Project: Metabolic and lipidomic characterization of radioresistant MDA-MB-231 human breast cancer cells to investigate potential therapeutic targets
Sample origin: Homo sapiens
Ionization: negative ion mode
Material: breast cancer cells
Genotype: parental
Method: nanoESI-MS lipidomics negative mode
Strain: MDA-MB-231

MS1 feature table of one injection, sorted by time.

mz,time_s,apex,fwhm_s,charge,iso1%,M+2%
861.6,65,3.7e3,6,-,-,-
758.7,65,3.2e3,4,-,-,-
625.7,65,2.4e3,9,-,-,-
814.3,65,2.2e3,6,-,-,-
790.4,65,5.2e3,9,1,31,-
588.8,65,3.6e3,9,-,-,-
762.6,65,2.3e3,1,-,-,-
622.2,65,2.2e3,7,-,-,-
1054.5,65,2.0e3,3,-,-,-
590.2,65,4.0e3,3,-,-,-
774.6,65,3.3e3,1,-,-,-
578.9,65,3.3e3,4,-,-,-
809.2,65,3.1e3,4,-,-,-
533.2,65,2.7e3,8,-,-,-
859.5,65,2.5e3,7,1,65,-
834.8,65,3.1e3,2,-,-,-
816.6,65,2.5e3,6,-,-,-
601.0,65,2.3e3,4,-,-,-
626.5,65,2.3e3,2,-,-,-
1042.7,65,2.2e3,4,-,-,-
721.7,65,2.1e3,3,-,-,-
1042.9,65,2.0e3,3,-,-,-
598.1,65,3.8e3,4,-,-,-
589.9,65,3.5e3,1,-,-,-
750.6,65,3.0e3,5,-,-,-
911.6,65,2.5e3,3,-,-,-
764.4,65,2.5e3,4,-,-,-
1060.2,65,2.3e3,2,-,-,-
845.4,65,2.2e3,7,-,-,-
575.4,65,2.9e3,1,-,-,-
836.0,65,2.8e3,3,-,-,-
832.8,65,2.6e3,4,-,-,-
624.2,65,2.5e3,9,-,-,-
1038.7,65,2.1e3,3,-,-,-
1086.2,65,2.0e3,10,-,-,-
1066.9,65,2.7e3,15,1,102,-
622.9,65,2.6e3,1,-,-,-
1042.3,65,2.4e3,5,-,-,-
1028.6,65,2.3e3,1,-,-,-
873.4,65,2.3e3,1,-,-,-
913.6,65,2.1e3,13,-,-,-
508.0,65,2.0e3,3,-,-,-
888.7,65,4.4e3,5,-,-,-
534.5,65,3.8e3,1,-,-,-
597.2,65,3.7e3,13,-,-,-
540.2,65,3.0e3,2,-,-,-
590.6,65,3.0e3,3,-,-,-
842.6,65,2.4e3,2,-,-,-
484.1,65,2.4e3,11,-,-,-
1064.3,65,2.3e3,6,-,-,-
804.9,65,2.1e3,2,-,-,-
619.8,65,2.0e3,4,-,-,-
789.4,66,4.9e3,10,-,-,-
618.2,66,3.3e3,4,-,-,-
533.7,66,2.5e3,1,-,-,-
579.5,66,2.4e3,2,-,-,-
830.6,66,2.0e3,8,-,-,-
538.3,66,4.9e3,8,-,-,-
583.6,66,4.4e3,7,-,-,-
592.5,66,3.5e3,1,-,-,-
591.0,66,2.9e3,13,-,-,-
844.7,66,2.9e3,2,-,-,-
1097.8,66,2.8e3,3,-,-,-
774.2,66,2.5e3,2,-,-,-
648.1,66,2.3e3,7,-,-,-
778.5,66,2.2e3,7,1,71,-
646.8,66,2.2e3,2,-,-,-
628.2,66,2.1e3,10,-,-,-
611.3,66,4.7e3,2,-,-,-
511.3,66,3.6e3,2,-,-,-
805.5,66,3.5e3,9,-,-,-
576.3,66,3.4e3,3,-,-,-
607.7,66,3.3e3,2,-,-,-
790.7,66,2.9e3,2,-,-,-
838.5,66,2.5e3,5,1,83,-
884.6,66,2.0e3,5,-,-,-
1061.5,66,2.0e3,4,-,-,-
1013.4,66,2.0e3,3,-,-,-
818.5,66,5.4e3,3,1,72,-
588.1,66,4.1e3,3,-,-,-
597.9,66,2.9e3,4,-,-,-
774.6,66,2.9e3,1,-,-,-
642.1,66,2.5e3,6,-,-,-
654.7,66,2.0e3,1,-,-,-
578.1,66,5.4e3,15,-,-,-
509.4,66,3.8e3,1,-,-,-
581.0,66,2.8e3,8,-,-,-
857.5,66,2.6e3,4,-,-,-
635.0,66,2.4e3,11,-,-,-
1086.8,66,2.0e3,5,-,-,-
886.6,66,4.5e3,5,-,-,-
580.3,66,4.3e3,17,-,-,-
614.2,66,4.3e3,7,-,-,-
607.1,66,4.1e3,14,-,-,-
834.4,66,3.6e3,8,-,-,-
832.3,66,3.1e3,15,-,-,-
597.6,66,2.7e3,4,-,-,-
625.2,66,2.6e3,12,-,-,-
889.8,66,2.6e3,1,-,-,-
641.3,66,2.3e3,6,-,-,-
630.0,66,2.3e3,7,-,-,-
751.6,66,2.0e3,3,-,-,-
863.6,66,5.2e3,2,-,-,-
718.5,66,4.5e3,4,-,-,-
810.2,66,3.7e3,19,-,-,-
551.1,66,3.2e3,10,-,-,-
722.6,66,2.8e3,6,-,-,-
569.3,66,2.8e3,5,-,-,-
640.9,66,2.5e3,14,-,-,-
777.5,66,2.4e3,6,-,-,-
909.6,66,2.0e3,2,-,-,-
550.1,66,4.1e3,7,-,-,-
886.3,66,3.4e3,2,-,-,-
757.5,66,2.7e3,4,-,-,-
606.2,66,2.5e3,1,-,-,-
750.7,66,2.3e3,4,-,-,-
631.6,66,2.2e3,7,-,-,-
758.9,67,4.2e3,5,-,-,-
761.7,67,3.8e3,1,-,-,-
889.0,67,2.9e3,1,-,-,-
559.3,67,5.4e3,2,-,-,-
593.6,67,4.9e3,3,-,-,-
578.4,67,4.3e3,3,-,-,-
626.2,67,3.1e3,5,-,-,-
716.5,67,2.6e3,14,-,-,-
641.1,67,2.5e3,3,-,-,-
870.4,67,2.1e3,2,-,-,-
1037.7,67,2.1e3,6,-,-,-
775.5,67,3.5e3,10,-,-,-
889.6,67,3.5e3,1,-,-,-
806.8,67,3.3e3,6,-,-,-
862.6,67,2.8e3,6,-,-,-
1068.4,67,2.8e3,10,-,-,-
1064.5,67,2.8e3,10,-,-,-
831.3,67,2.7e3,15,-,-,-
639.5,67,2.6e3,5,-,-,-
631.0,67,2.6e3,3,-,-,-
638.1,67,2.3e3,11,-,-,-
1061.9,67,2.2e3,18,-,-,-
649.3,67,2.1e3,3,-,-,-
807.3,67,5.3e3,7,-,-,-
758.3,67,4.4e3,9,-,-,-
593.2,67,3.6e3,3,-,-,-
833.5,67,3.4e3,9,-,-,-
557.2,67,3.2e3,5,-,-,-
591.0,67,2.9e3,6,-,-,-
792.4,67,2.8e3,9,-,-,-
581.8,67,2.6e3,1,-,-,-
601.3,67,2.2e3,4,-,-,-
1030.7,67,2.0e3,4,-,-,-
582.7,67,5.3e3,3,-,-,-
552.2,67,3.8e3,4,-,-,-
607.7,67,3.4e3,1,-,-,-
1063.0,67,2.8e3,9,-,-,-
540.0,67,2.6e3,3,-,-,-
1038.9,67,2.2e3,3,-,-,-
820.4,67,2.1e3,4,-,-,-
1062.0,67,2.1e3,1,-,-,-
717.5,67,2.0e3,1,-,-,-
508.7,67,3.8e3,2,-,-,-
883.7,67,2.7e3,4,-,-,-
859.6,67,2.2e3,5,-,-,-
866.5,67,2.0e3,5,-,-,-
567.1,67,4.5e3,10,-,-,-
1087.8,67,2.4e3,6,-,-,-
911.7,67,2.2e3,1,-,-,-
1058.7,67,2.1e3,2,-,-,-
613.1,67,4.7e3,9,-,-,-
819.5,67,3.7e3,4,-,-,-
1040.9,67,3.6e3,2,1,52,-
844.4,67,3.5e3,6,1,60,-
581.4,67,3.2e3,9,-,-,-
776.6,67,3.0e3,6,-,-,-
643.0,67,2.7e3,5,-,-,-
1062.5,67,2.7e3,10,-,-,-
1038.4,67,2.5e3,11,-,-,-
1060.6,67,2.0e3,3,-,-,-
612.4,68,5.1e3,9,-,-,-
749.5,68,3.0e3,9,-,-,-
644.2,68,2.0e3,8,-,-,-
861.7,68,4.4e3,3,-,-,-
590.3,68,3.8e3,2,-,-,-
566.9,68,3.6e3,1,-,-,-
579.2,68,3.5e3,23,-,-,-
618.3,68,3.1e3,5,-,-,-
817.7,68,2.3e3,4,-,-,-
793.4,68,2.2e3,4,-,-,-
1088.5,68,2.1e3,8,1,83,-
1014.8,68,2.1e3,3,-,-,-
758.1,68,4.1e3,11,-,-,-
615.4,68,3.8e3,5,-,-,-
534.2,68,3.6e3,10,-,-,-
631.1,68,2.9e3,8,-,-,-
1064.8,68,2.7e3,5,-,-,-
722.6,68,2.6e3,3,-,-,-
1068.9,68,2.2e3,2,-,-,-
602.1,68,2.1e3,2,-,-,-
778.5,68,2.1e3,3,-,-,-
1062.7,68,2.1e3,3,-,-,-
884.5,68,2.1e3,5,-,-,-
